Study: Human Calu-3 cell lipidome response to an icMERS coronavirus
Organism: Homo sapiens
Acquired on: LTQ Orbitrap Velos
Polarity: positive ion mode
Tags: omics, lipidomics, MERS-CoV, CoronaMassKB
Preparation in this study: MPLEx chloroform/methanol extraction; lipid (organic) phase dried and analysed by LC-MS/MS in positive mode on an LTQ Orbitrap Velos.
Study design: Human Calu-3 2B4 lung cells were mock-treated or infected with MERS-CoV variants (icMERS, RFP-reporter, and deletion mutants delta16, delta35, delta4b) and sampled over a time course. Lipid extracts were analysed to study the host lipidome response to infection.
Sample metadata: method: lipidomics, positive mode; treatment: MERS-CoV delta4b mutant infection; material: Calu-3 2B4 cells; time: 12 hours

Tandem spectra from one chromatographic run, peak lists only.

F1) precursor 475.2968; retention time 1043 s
++++ (above 50% of base peak): 419.194
++ (5-20%): 457.212 / 376.256 / 363.139
+ (below 5%): 339.267

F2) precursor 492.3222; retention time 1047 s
++++ (above 50% of base peak): 475.375 / 474.414
+++ (20-50%): 483.768 / 215.190
++ (5-20%): 448.138 / 447.338 / 436.314 / 408.170 / 393.290 / 380.300

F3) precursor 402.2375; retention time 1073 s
++++ (above 50% of base peak): 342.274
+++ (20-50%): 385.368 / 384.335 / 318.261
++ (5-20%): 383.392 / 366.434 / 343.317 / 341.376 / 283.291 / 240.302

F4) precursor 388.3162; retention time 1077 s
++++ (above 50% of base peak): 371.300
+++ (20-50%): 370.386
++ (5-20%): 342.372 / 332.223 / 330.253 / 329.196 / 328.209 / 303.286 / 269.269
+ (below 5%): 307.048

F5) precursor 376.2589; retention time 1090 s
++++ (above 50% of base peak): 358.354 / 320.184 / 316.263 / 293.198
+++ (20-50%): 359.331 / 302.248
++ (5-20%): 319.255 / 303.313 / 294.231 / 209.181

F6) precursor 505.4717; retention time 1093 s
++++ (above 50% of base peak): 364.293
++ (5-20%): 432.239 / 376.175 / 375.173 / 363.289 / 243.042 / 219.138 / 206.978 / 128.953
+ (below 5%): 449.211

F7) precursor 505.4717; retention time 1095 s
++++ (above 50% of base peak): 488.324 / 364.295
+++ (20-50%): 487.390 / 449.235 / 278.241
++ (5-20%): 445.448 / 261.277
+ (below 5%): 423.241 / 420.186 / 243.226

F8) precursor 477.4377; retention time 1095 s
++++ (above 50% of base peak): 250.213 / 243.134 / 155.011 / 128.954
+++ (20-50%): 393.087 / 341.302 / 137.000
++ (5-20%): 422.697 / 312.050 / 276.000

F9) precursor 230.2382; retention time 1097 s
++++ (above 50% of base peak): 102.028 / 88.041
+++ (20-50%): 117.039 / 116.061 / 103.016 / 88.973
++ (5-20%): 159.163 / 131.042 / 130.047 / 100.091

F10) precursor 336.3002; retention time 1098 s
++++ (above 50% of base peak): 318.277
+++ (20-50%): 319.323 / 294.202 / 280.302
++ (5-20%): 300.120 / 276.196 / 262.230 / 237.163 / 180.150 / 177.128

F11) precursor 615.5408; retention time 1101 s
++++ (above 50% of base peak): 503.447
+++ (20-50%): 502.461 / 476.429
++ (5-20%): 504.453 / 475.434 / 460.432
+ (below 5%): 486.530 / 364.257 / 348.273 / 140.022

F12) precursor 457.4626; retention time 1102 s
++++ (above 50% of base peak): 230.225 / 229.228 / 228.219
+ (below 5%): 439.382 / 372.187

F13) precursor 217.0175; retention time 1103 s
++++ (above 50% of base peak): 199.133 / 173.114 / 157.098 / 155.028
+++ (20-50%): 175.150 / 161.146 / 133.104
++ (5-20%): 158.029 / 135.065 / 121.117

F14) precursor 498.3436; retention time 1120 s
++++ (above 50% of base peak): 480.427
++ (5-20%): 479.447 / 478.444 / 186.039 / 185.029 / 184.026
+ (below 5%): 481.483 / 104.026

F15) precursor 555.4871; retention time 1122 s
++++ (above 50% of base peak): 538.455 / 537.480 / 497.428 / 495.502 / 328.250 / 278.322
+++ (20-50%): 547.052 / 512.476 / 327.336 / 261.307

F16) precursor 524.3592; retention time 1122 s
++++ (above 50% of base peak): 184.073
+++ (20-50%): 185.077
++ (5-20%): 186.078
+ (below 5%): 125.000 / 104.107

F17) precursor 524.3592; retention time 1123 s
++++ (above 50% of base peak): 506.400 / 184.001
+++ (20-50%): 184.980
++ (5-20%): 185.981
+ (below 5%): 507.320 / 504.469 / 464.456

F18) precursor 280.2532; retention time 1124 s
++++ (above 50% of base peak): 263.191
+++ (20-50%): 262.163 / 245.191
++ (5-20%): 244.264
+ (below 5%): 243.223 / 206.136 / 184.184 / 179.128 / 165.100 / 164.079

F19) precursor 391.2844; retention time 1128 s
++++ (above 50% of base peak): 279.076 / 148.901
+++ (20-50%): 373.285
++ (5-20%): 374.279 / 350.204 / 333.304 / 321.199 / 166.973 / 113.022 / 71.053

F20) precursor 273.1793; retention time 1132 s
++++ (above 50% of base peak): 255.204 / 217.227
+++ (20-50%): 203.224 / 175.126 / 163.110 / 161.180
++ (5-20%): 227.242 / 213.268 / 189.218 / 177.103

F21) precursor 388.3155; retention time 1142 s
++++ (above 50% of base peak): 371.342
+++ (20-50%): 374.255 / 370.446 / 328.161
++ (5-20%): 372.286 / 353.358 / 332.291 / 273.209 / 269.247 / 235.137

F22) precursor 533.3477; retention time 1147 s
++++ (above 50% of base peak): 515.366 / 392.271
+++ (20-50%): 516.423
++ (5-20%): 525.012 / 488.347 / 477.309 / 475.280 / 473.311 / 391.358 / 313.220

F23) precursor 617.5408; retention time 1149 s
++++ (above 50% of base peak): 504.437 / 503.444
+++ (20-50%): 505.423 / 477.423
++ (5-20%): 502.439 / 478.423 / 476.497 / 462.412 / 461.445
+ (below 5%): 140.004

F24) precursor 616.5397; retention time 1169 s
++++ (above 50% of base peak): 503.502
+++ (20-50%): 504.479 / 502.519 / 476.502
++ (5-20%): 477.486 / 475.474 / 461.497
+ (below 5%): 462.511 / 460.519 / 140.027

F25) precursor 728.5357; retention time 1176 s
++++ (above 50% of base peak): 363.172
+++ (20-50%): 419.235
++ (5-20%): 307.110
+ (below 5%): 330.961 / 251.047

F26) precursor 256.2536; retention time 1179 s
++++ (above 50% of base peak): 238.243 / 220.242
++ (5-20%): 239.221 / 221.227
+ (below 5%): 185.172 / 171.184 / 164.129 / 150.124 / 129.130 / 114.064

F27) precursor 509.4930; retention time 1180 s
++++ (above 50% of base peak): 184.073
++ (5-20%): 453.222 / 450.976 / 256.254 / 255.250 / 254.248
+ (below 5%): 425.284 / 356.189 / 167.859 / 105.010

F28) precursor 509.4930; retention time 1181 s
++++ (above 50% of base peak): 256.223 / 255.236 / 254.234
++ (5-20%): 491.408
+ (below 5%): 449.360 / 238.187 / 237.272 / 220.281 / 184.096

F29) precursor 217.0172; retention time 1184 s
++++ (above 50% of base peak): 173.016 / 157.089 / 154.989
+++ (20-50%): 199.107 / 161.110
++ (5-20%): 175.950 / 174.999 / 147.012 / 128.985 / 111.069

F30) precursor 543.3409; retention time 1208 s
++++ (above 50% of base peak): 535.160 / 525.413 / 487.178
+++ (20-50%): 526.324 / 485.338 / 483.266 / 458.205
++ (5-20%): 508.471 / 459.154 / 289.960

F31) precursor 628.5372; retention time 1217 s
++++ (above 50% of base peak): 628.538 / 583.517
++ (5-20%): 460.412
+ (below 5%): 598.542 / 473.383

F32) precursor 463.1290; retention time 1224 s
++++ (above 50% of base peak): 290.282 / 195.137 / 193.014 / 128.953
+++ (20-50%): 405.328 / 404.329 / 317.288 / 308.294 / 153.092 / 109.101

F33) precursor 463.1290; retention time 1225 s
++++ (above 50% of base peak): 445.390
+++ (20-50%): 446.359 / 444.436 / 405.396 / 403.386
++ (5-20%): 419.284 / 404.350 / 344.936 / 255.087 / 192.963

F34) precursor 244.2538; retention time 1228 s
++++ (above 50% of base peak): 102.052 / 88.022
+++ (20-50%): 187.232 / 117.025 / 116.060 / 103.028 / 89.019
++ (5-20%): 173.114 / 131.132 / 71.047

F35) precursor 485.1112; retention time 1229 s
++++ (above 50% of base peak): 243.239 / 242.248 / 133.024
+++ (20-50%): 351.211
++ (5-20%): 467.402 / 466.391 / 335.209 / 333.242 / 169.042 / 146.995

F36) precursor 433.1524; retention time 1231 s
++++ (above 50% of base peak): 377.116 / 335.199
+++ (20-50%): 321.039 / 279.115
++ (5-20%): 271.221 / 244.999 / 223.046 / 215.131
+ (below 5%): 243.139 / 159.019

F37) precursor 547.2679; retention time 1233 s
++++ (above 50% of base peak): 529.559 / 491.285
+++ (20-50%): 530.443 / 490.316 / 489.414
++ (5-20%): 528.602 / 504.467 / 487.464 / 483.168 / 220.991

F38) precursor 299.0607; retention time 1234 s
++++ (above 50% of base peak): 281.267 / 280.263 / 263.236 / 239.238 / 123.117 / 95.085
+++ (20-50%): 282.249 / 280.302 / 149.060 / 109.101

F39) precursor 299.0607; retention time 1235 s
++++ (above 50% of base peak): 283.093 / 281.282
+++ (20-50%): 282.296 / 280.321 / 270.292 / 239.288
++ (5-20%): 271.339 / 257.259 / 253.300 / 240.304

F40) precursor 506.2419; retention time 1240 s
++++ (above 50% of base peak): 489.240
++ (5-20%): 488.513 / 447.350 / 446.361 / 365.358
+ (below 5%): 487.475 / 450.095 / 445.722 / 433.276 / 421.360

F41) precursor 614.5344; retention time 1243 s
++++ (above 50% of base peak): 502.483
+++ (20-50%): 475.466
++ (5-20%): 597.626 / 503.487 / 501.501 / 460.471
+ (below 5%): 599.634 / 363.336 / 348.154 / 140.071

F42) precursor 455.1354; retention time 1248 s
++++ (above 50% of base peak): 446.844 / 437.399
+++ (20-50%): 438.357 / 436.517
++ (5-20%): 447.457 / 423.372 / 399.187 / 397.405 / 395.361 / 213.117

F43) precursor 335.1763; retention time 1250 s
++++ (above 50% of base peak): 317.278 / 279.166
+++ (20-50%): 271.292 / 243.220 / 223.115
++ (5-20%): 299.371 / 281.273 / 277.284 / 275.316 / 215.214

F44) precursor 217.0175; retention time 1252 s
++++ (above 50% of base peak): 199.114 / 157.125
+++ (20-50%): 175.102 / 173.133 / 158.074 / 155.188 / 110.960
++ (5-20%): 189.232 / 176.024 / 115.028

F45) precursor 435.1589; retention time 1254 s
++++ (above 50% of base peak): 435.159
++ (5-20%): 379.096 / 378.095 / 322.032 / 321.029 / 246.001 / 244.998 / 184.073 / 147.117 / 125.000

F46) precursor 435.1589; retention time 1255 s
++++ (above 50% of base peak): 379.118 / 378.092
+++ (20-50%): 377.108 / 337.166 / 322.041 / 321.025 / 280.100
++ (5-20%): 417.355 / 323.066 / 244.955

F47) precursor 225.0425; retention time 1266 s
++++ (above 50% of base peak): 208.974 / 207.065
+++ (20-50%): 208.090 / 189.146
++ (5-20%): 211.050 / 190.154 / 179.149 / 165.142 / 123.032 / 109.093

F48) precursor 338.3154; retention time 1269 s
++++ (above 50% of base peak): 296.295 / 172.007 / 128.954
+++ (20-50%): 310.311 / 296.149 / 203.960 / 149.132 / 121.101 / 97.101 / 94.045

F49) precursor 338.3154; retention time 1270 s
++++ (above 50% of base peak): 321.309 / 320.261
+++ (20-50%): 296.201 / 282.149
++ (5-20%): 278.193 / 268.238 / 264.241 / 254.191 / 240.053 / 212.048

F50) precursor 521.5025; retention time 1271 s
++++ (above 50% of base peak): 242.945 / 128.954
+++ (20-50%): 464.172 / 461.364 / 413.446 / 349.318 / 343.411 / 241.944 / 123.841
++ (5-20%): 299.279

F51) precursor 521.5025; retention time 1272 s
++++ (above 50% of base peak): 280.281
++ (5-20%): 504.399 / 503.472 / 263.231 / 245.201 / 242.227
+ (below 5%): 485.479 / 463.431 / 461.489 / 349.412

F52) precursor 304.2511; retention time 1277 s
++++ (above 50% of base peak): 304.251
+ (below 5%): 139.923

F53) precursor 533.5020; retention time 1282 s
++++ (above 50% of base peak): 280.184 / 254.172
+++ (20-50%): 516.461 / 515.417
++ (5-20%): 524.955 / 475.404 / 474.362 / 473.372 / 448.252 / 263.181

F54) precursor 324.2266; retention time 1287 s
++++ (above 50% of base peak): 306.277
+++ (20-50%): 307.358 / 265.254
++ (5-20%): 305.248 / 289.358 / 281.315 / 268.193 / 264.178 / 254.264 / 240.279

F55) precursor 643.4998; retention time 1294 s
++++ (above 50% of base peak): 643.501
+++ (20-50%): 531.376
++ (5-20%): 557.440 / 445.316
+ (below 5%): 501.380 / 489.379 / 475.314 / 377.254

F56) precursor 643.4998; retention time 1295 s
++++ (above 50% of base peak): 531.443
++ (5-20%): 557.498 / 445.384 / 378.290
+ (below 5%): 501.446 / 489.439 / 482.356 / 475.363

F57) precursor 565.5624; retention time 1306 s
++++ (above 50% of base peak): 548.435 / 547.439 / 505.370
+++ (20-50%): 371.026
++ (5-20%): 529.436 / 508.374 / 506.370 / 491.400 / 477.242 / 447.286

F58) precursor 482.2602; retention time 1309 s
++++ (above 50% of base peak): 482.261 / 421.209 / 104.107
+++ (20-50%): 167.980
++ (5-20%): 439.219 / 184.073
+ (below 5%): 424.173 / 421.270

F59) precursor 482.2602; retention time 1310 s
++++ (above 50% of base peak): 421.272
+++ (20-50%): 465.402
++ (5-20%): 464.460 / 422.256 / 168.016 / 104.051
+ (below 5%): 463.459 / 439.283 / 424.383 / 400.314

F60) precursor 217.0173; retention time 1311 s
++++ (above 50% of base peak): 199.194 / 157.048 / 155.115 / 147.154 / 133.038
+++ (20-50%): 173.180 / 119.060
++ (5-20%): 189.176 / 158.100 / 111.023

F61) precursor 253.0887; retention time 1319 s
++++ (above 50% of base peak): 235.136 / 194.948
+++ (20-50%): 217.156 / 211.022 / 193.001
++ (5-20%): 236.203 / 234.266 / 196.141 / 178.133 / 123.041

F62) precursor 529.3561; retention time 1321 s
++++ (above 50% of base peak): 408.338
+++ (20-50%): 121.982
++ (5-20%): 520.334 / 511.315
+ (below 5%): 521.063 / 470.420

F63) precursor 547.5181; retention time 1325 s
++++ (above 50% of base peak): 280.240
+++ (20-50%): 268.216
++ (5-20%): 263.191 / 245.187
+ (below 5%): 530.410 / 251.273

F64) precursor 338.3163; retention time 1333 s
++++ (above 50% of base peak): 321.263 / 320.250
+++ (20-50%): 310.332 / 303.348 / 296.336 / 282.273 / 268.290
++ (5-20%): 292.287 / 254.191 / 240.005

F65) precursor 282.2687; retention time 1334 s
++++ (above 50% of base peak): 264.226
+++ (20-50%): 265.221 / 247.225 / 246.215
+ (below 5%): 263.320 / 245.253 / 222.197 / 184.123 / 166.123 / 149.141

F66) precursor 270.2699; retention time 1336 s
++++ (above 50% of base peak): 253.229 / 235.214
+++ (20-50%): 252.234 / 234.233
++ (5-20%): 233.181
+ (below 5%): 214.239 / 199.206 / 185.181 / 164.100 / 157.067

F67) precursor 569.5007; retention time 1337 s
++++ (above 50% of base peak): 552.396 / 551.482 / 483.379 / 465.322
+++ (20-50%): 553.473 / 511.431 / 510.491 / 509.425 / 485.414 / 484.276

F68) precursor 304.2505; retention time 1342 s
++++ (above 50% of base peak): 202.131 / 201.128
++ (5-20%): 219.138 / 174.099 / 173.096
+ (below 5%): 287.242 / 243.178 / 220.142 / 177.091

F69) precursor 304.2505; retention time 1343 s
++++ (above 50% of base peak): 287.183 / 201.058
+++ (20-50%): 202.081
++ (5-20%): 286.203 / 269.209 / 219.195 / 203.073 / 189.152
+ (below 5%): 220.213 / 173.090

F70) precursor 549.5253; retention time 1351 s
++++ (above 50% of base peak): 532.439 / 531.518 / 282.217 / 281.316 / 269.222
+++ (20-50%): 489.370 / 280.353 / 268.266
++ (5-20%): 491.296 / 270.236

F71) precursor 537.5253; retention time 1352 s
++++ (above 50% of base peak): 270.212 / 269.213
+++ (20-50%): 520.238 / 519.497 / 268.195
++ (5-20%): 521.234 / 505.220 / 504.118 / 479.331 / 477.401

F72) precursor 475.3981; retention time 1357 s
++++ (above 50% of base peak): 363.292
+++ (20-50%): 321.294
++ (5-20%): 460.422 / 403.380
+ (below 5%): 461.445 / 457.378 / 419.244 / 376.292 / 364.291 / 209.122

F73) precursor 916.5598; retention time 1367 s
++++ (above 50% of base peak): 581.243
+++ (20-50%): 637.306 / 525.180
++ (5-20%): 393.087
+ (below 5%): 337.024

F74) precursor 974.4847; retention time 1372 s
++++ (above 50% of base peak): 637.384
+++ (20-50%): 656.330
++ (5-20%): 875.715 / 790.421 / 659.423 / 654.198 / 638.106 / 581.204 / 338.331
+ (below 5%): 826.793

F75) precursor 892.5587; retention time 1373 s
++++ (above 50% of base peak): 581.243
+++ (20-50%): 637.306 / 525.180
++ (5-20%): 393.087 / 256.264

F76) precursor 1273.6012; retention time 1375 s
++++ (above 50% of base peak): 638.370 / 637.376 / 581.292
+++ (20-50%): 582.293
++ (5-20%): 526.234 / 525.229
+ (below 5%): 470.199 / 469.146

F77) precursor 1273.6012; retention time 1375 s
++++ (above 50% of base peak): 581.243
+++ (20-50%): 637.305 / 525.178
++ (5-20%): 393.086
+ (below 5%): 509.128 / 469.109 / 337.026

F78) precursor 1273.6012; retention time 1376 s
++++ (above 50% of base peak): 637.374
+++ (20-50%): 581.291
++ (5-20%): 525.220
+ (below 5%): 469.174

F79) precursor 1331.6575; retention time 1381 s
++++ (above 50% of base peak): 1313.380 / 1302.355 / 1295.906 / 1246.633 / 695.438 / 610.477
+++ (20-50%): 1289.427 / 1188.385 / 1039.542 / 659.375

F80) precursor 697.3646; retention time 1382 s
++++ (above 50% of base peak): 581.243
+++ (20-50%): 525.179
++ (5-20%): 659.288 / 637.305 / 393.087
+ (below 5%): 469.112 / 337.024

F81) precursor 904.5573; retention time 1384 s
++++ (above 50% of base peak): 581.243
+++ (20-50%): 637.305 / 525.180
++ (5-20%): 393.087
+ (below 5%): 268.263

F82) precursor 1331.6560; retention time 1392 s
++++ (above 50% of base peak): 1015.736
++ (5-20%): 1293.658 / 1289.809 / 1207.727 / 1203.235 / 697.494 / 660.625
+ (below 5%): 1255.052 / 1205.143 / 1189.385

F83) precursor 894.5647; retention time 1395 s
++++ (above 50% of base peak): 639.356 / 638.393
+++ (20-50%): 637.439
++ (5-20%): 659.417
+ (below 5%): 583.302 / 582.327

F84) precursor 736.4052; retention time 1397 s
++++ (above 50% of base peak): 100.112

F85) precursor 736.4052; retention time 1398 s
++++ (above 50% of base peak): 736.413
+++ (20-50%): 637.458
++ (5-20%): 719.592 / 718.721
+ (below 5%): 717.696 / 700.946 / 664.307 / 638.376 / 429.437 / 184.185

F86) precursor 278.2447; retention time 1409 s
++++ (above 50% of base peak): 278.248
++ (5-20%): 251.171 / 152.083
+ (below 5%): 275.974 / 199.892 / 149.125 / 111.958 / 109.969 / 107.911

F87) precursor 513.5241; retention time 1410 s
++++ (above 50% of base peak): 257.267
+++ (20-50%): 258.270 / 256.264
++ (5-20%): 234.920 / 128.954
+ (below 5%): 510.585 / 366.212 / 185.916 / 164.921 / 109.982

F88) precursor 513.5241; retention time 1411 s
++++ (above 50% of base peak): 258.247 / 257.254
+++ (20-50%): 256.269
+ (below 5%): 495.433

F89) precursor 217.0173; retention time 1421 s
++++ (above 50% of base peak): 199.122 / 173.080 / 157.016
+++ (20-50%): 175.061 / 155.098
++ (5-20%): 200.096 / 198.085 / 161.094 / 134.975 / 114.141

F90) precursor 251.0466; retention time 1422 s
++++ (above 50% of base peak): 233.185
++ (5-20%): 215.127 / 209.227 / 191.181 / 175.033 / 151.069 / 135.085 / 123.114 / 109.020
+ (below 5%): 95.097

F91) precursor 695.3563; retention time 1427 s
++++ (above 50% of base peak): 677.620 / 676.704 / 440.185
+++ (20-50%): 678.628 / 637.427 / 635.637 / 621.566 / 610.248 / 597.627 / 439.302

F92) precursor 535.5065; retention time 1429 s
++++ (above 50% of base peak): 526.890 / 280.227 / 279.241
+++ (20-50%): 527.508 / 519.264 / 517.442 / 278.229 / 268.227 / 256.199
++ (5-20%): 518.537

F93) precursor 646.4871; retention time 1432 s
++++ (above 50% of base peak): 534.443
+++ (20-50%): 631.584
++ (5-20%): 599.564 / 541.545 / 518.543 / 492.418 / 475.492
+ (below 5%): 574.614 / 526.370 / 517.480

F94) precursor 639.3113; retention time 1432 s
++++ (above 50% of base peak): 583.248
+++ (20-50%): 639.311 / 582.246
++ (5-20%): 527.186 / 526.183
+ (below 5%): 395.092 / 394.090

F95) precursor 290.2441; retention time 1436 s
++++ (above 50% of base peak): 272.238 / 271.241
+++ (20-50%): 273.056
++ (5-20%): 230.136 / 219.046 / 191.148 / 187.131 / 177.106 / 163.097 / 135.010

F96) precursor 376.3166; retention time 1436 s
++++ (above 50% of base peak): 376.320
+ (below 5%): 302.245 / 302.188 / 293.187

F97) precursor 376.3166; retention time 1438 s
++++ (above 50% of base peak): 130.924
+++ (20-50%): 358.146 / 321.108 / 302.188 / 112.918
++ (5-20%): 359.160 / 320.182 / 293.212 / 85.105 / 83.048

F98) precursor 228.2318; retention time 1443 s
++++ (above 50% of base peak): 211.120 / 193.146
+++ (20-50%): 210.133 / 175.145 / 170.126 / 102.141
++ (5-20%): 186.107 / 168.083 / 128.085 / 116.069

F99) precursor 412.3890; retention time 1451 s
++++ (above 50% of base peak): 352.371
+++ (20-50%): 394.397
++ (5-20%): 395.297 / 218.017 / 217.026
+ (below 5%): 376.446 / 355.419 / 353.308 / 301.209 / 148.003

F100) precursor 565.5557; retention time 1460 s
++++ (above 50% of base peak): 284.289 / 283.296 / 282.311
+ (below 5%): 547.676 / 267.257 / 266.275 / 265.269 / 248.261

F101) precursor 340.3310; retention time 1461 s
++++ (above 50% of base peak): 322.290 / 312.314
+++ (20-50%): 267.320
++ (5-20%): 323.320 / 309.371 / 304.369 / 298.229 / 291.252 / 280.227 / 266.332

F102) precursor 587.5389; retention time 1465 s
++++ (above 50% of base peak): 570.532 / 569.502 / 446.383 / 306.258
+++ (20-50%): 529.609 / 527.340 / 499.342 / 370.225 / 289.259 / 282.263

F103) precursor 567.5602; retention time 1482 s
++++ (above 50% of base peak): 285.304 / 284.266 / 283.294
+++ (20-50%): 549.418
++ (5-20%): 550.517 / 531.497 / 507.472 / 495.421 / 282.340 / 266.281

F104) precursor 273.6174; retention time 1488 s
++++ (above 50% of base peak): 255.119 / 203.143
+++ (20-50%): 257.220 / 256.182 / 245.107 / 227.056 / 217.200 / 215.171 / 191.132
++ (5-20%): 177.178

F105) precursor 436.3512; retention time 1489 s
++++ (above 50% of base peak): 418.431 / 184.060 / 124.919
+++ (20-50%): 419.388
++ (5-20%): 417.482 / 377.367 / 376.445 / 338.323 / 304.298 / 171.208

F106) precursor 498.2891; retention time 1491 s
++++ (above 50% of base peak): 216.993
++ (5-20%): 481.459 / 480.450 / 479.476
+ (below 5%): 462.528 / 454.353 / 453.474 / 438.448 / 357.686 / 326.396

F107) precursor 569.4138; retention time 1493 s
++++ (above 50% of base peak): 288.288
+++ (20-50%): 551.507
++ (5-20%): 552.532 / 509.425 / 483.417 / 429.423
+ (below 5%): 525.624 / 511.470 / 484.448 / 467.500

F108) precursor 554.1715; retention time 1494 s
++++ (above 50% of base peak): 537.534 / 536.474
++ (5-20%): 535.571 / 519.365 / 494.475 / 493.491 / 449.445 / 371.222
+ (below 5%): 421.350 / 283.306

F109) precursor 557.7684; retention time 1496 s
++++ (above 50% of base peak): 540.489 / 539.412
+++ (20-50%): 541.552 / 497.482 / 417.149 / 411.430
++ (5-20%): 521.419 / 511.431 / 425.432 / 311.223

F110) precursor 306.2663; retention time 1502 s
++++ (above 50% of base peak): 306.266
+ (below 5%): 274.955 / 271.837 / 217.095

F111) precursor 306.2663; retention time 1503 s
++++ (above 50% of base peak): 289.345
+++ (20-50%): 288.266 / 271.247
++ (5-20%): 250.147 / 224.235 / 176.144 / 175.143 / 166.111 / 151.121 / 135.030

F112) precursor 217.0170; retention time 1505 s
++++ (above 50% of base peak): 199.137 / 173.083 / 157.075 / 155.062
++ (5-20%): 198.231 / 175.944 / 175.007 / 161.049 / 157.842 / 133.052

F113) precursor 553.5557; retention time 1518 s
++++ (above 50% of base peak): 284.253 / 283.242 / 271.240
+++ (20-50%): 282.238 / 272.244 / 270.259
+ (below 5%): 536.094 / 535.287 / 267.271 / 266.306

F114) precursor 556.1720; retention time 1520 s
++++ (above 50% of base peak): 538.469
+++ (20-50%): 539.465 / 513.401
++ (5-20%): 547.443 / 537.560 / 495.534 / 471.132 / 415.050 / 373.078 / 371.254

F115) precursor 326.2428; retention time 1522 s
++++ (above 50% of base peak): 298.307
++ (5-20%): 308.269 / 267.211
+ (below 5%): 309.304 / 307.367 / 290.355 / 284.263

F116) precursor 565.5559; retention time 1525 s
++++ (above 50% of base peak): 284.255 / 283.272 / 282.277
+ (below 5%): 266.237 / 265.229 / 248.254

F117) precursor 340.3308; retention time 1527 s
++++ (above 50% of base peak): 322.279
++ (5-20%): 323.313 / 309.356 / 266.326
+ (below 5%): 298.267 / 281.258 / 280.162 / 265.248 / 111.009 / 101.980

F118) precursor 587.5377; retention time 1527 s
++++ (above 50% of base peak): 531.263
++ (5-20%): 573.670 / 532.268 / 369.704 / 302.339 / 240.976 / 219.182 / 206.977 / 190.221 / 128.953
